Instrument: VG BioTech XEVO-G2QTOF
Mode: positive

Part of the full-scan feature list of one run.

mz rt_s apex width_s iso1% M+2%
678.474 694 2.6e2 10 - -
942.636 694 2.2e2 8 - -
788.607 694 2.2e2 11 35 -
491.292 694 1.9e2 8 - -
363.164 694 1.9e2 8 - -
612.490 694 1.9e2 6 - -
468.278 694 1.7e2 10 - -
525.238 694 1.2e2 8 - -
568.472 695 3.6e2 7 - -
700.556 695 3.2e2 6 - -
941.638 695 2.2e2 4 - -
613.516 695 1.9e2 5 - -
766.515 695 5.0e2 10 - -
656.532 695 3.7e2 7 - -
634.443 695 3.4e2 7 - -
552.478 695 1.9e2 5 - -
635.433 695 1.8e2 9 - -
608.280 695 1.7e2 9 - -
347.193 695 1.2e2 8 - -
612.506 697 2.8e2 7 - -
184.983 697 1.4e2 7 - -
140.108 697 1.4e2 12 - -
422.307 697 1.3e2 8 - -
281.249 697 1.2e2 12 - -
231.105 697 1.1e2 8 - -
501.350 698 5.6e2 6 38 -
457.328 698 5.2e2 6 - -
289.143 698 4.0e2 15 - -
766.526 698 2.7e2 8 - -
679.456 698 2.5e2 8 - -
565.150 698 2.2e2 13 - -
899.600 698 1.4e2 9 - -
189.964 698 1.2e2 5 - -
413.300 699 5.1e2 7 - -
104.101 699 1.9e2 2 - -
353.214 699 1.8e2 6 - -
226.177 699 1.7e2 7 - -
112.017 699 1.6e2 8 - -
480.427 699 1.5e2 7 - -
354.413 699 1.4e2 6 - -
468.779 699 1.3e2 6 - -
136.017 699 1.3e2 6 - -
335.204 699 3.1e2 9 - -
353.201 699 1.8e2 4 - -
399.182 699 1.7e2 6 - -
182.188 699 1.3e2 18 - -
130.159 700 3.2e2 12 - -
234.965 700 2.7e2 2 - -
235.181 700 2.1e2 11 - -
941.625 700 1.4e2 4 - -
351.195 700 4.0e2 8 - -
485.319 701 1.3e2 3 - -
349.178 702 4.6e2 11 - -
367.185 702 2.3e2 4 - -
233.078 702 2.2e2 16 - -
369.205 702 1.5e2 5 - -
335.198 702 4.0e2 3 - -
363.156 702 2.4e2 3 - -
607.284 702 2.1e2 7 - -
525.226 702 2.0e2 8 - -
236.146 702 1.8e2 4 - -
419.318 703 4.6e2 8 - -
589.403 703 2.9e2 6 - -
187.128 703 2.5e2 6 - -
231.101 703 2.0e2 7 - -
207.161 703 1.6e2 6 - -
413.164 703 1.5e2 17 - -
409.156 703 1.5e2 6 - -
347.179 703 1.5e2 6 - -
200.125 703 4.0e2 5 - -
254.154 703 3.7e2 20 - -
353.211 703 3.1e2 7 - -
409.172 703 2.5e2 7 - -
338.335 703 1.3e2 7 - -
419.314 704 5.3e2 7 31 -
136.021 704 1.5e2 7 - -
379.150 704 1.4e2 5 - -
191.959 704 1.3e2 7 - -
146.984 706 2.1e2 10 - -
189.962 706 1.5e2 7 - -
200.171 706 1.5e2 8 - -
837.509 706 1.1e2 7 - -
158.116 706 2.2e2 16 - -
363.160 706 2.1e2 7 - -
149.021 706 1.3e2 4 - -
637.397 707 2.3e2 8 - -
225.165 707 1.8e2 10 - -
279.096 707 1.6e2 10 - -
102.091 707 1.4e2 37 - -
226.176 707 1.2e2 9 - -
251.188 708 1.4e2 4 - -
367.197 708 2.0e2 9 - -
425.171 708 1.4e2 6 - -
471.292 708 1.4e2 8 - -
289.140 709 4.3e2 23 - -
425.161 709 3.0e2 12 - -
200.162 709 2.2e2 5 - -
429.245 709 1.8e2 10 - -
140.106 709 1.1e2 13 - -
425.147 710 2.0e2 8 - -
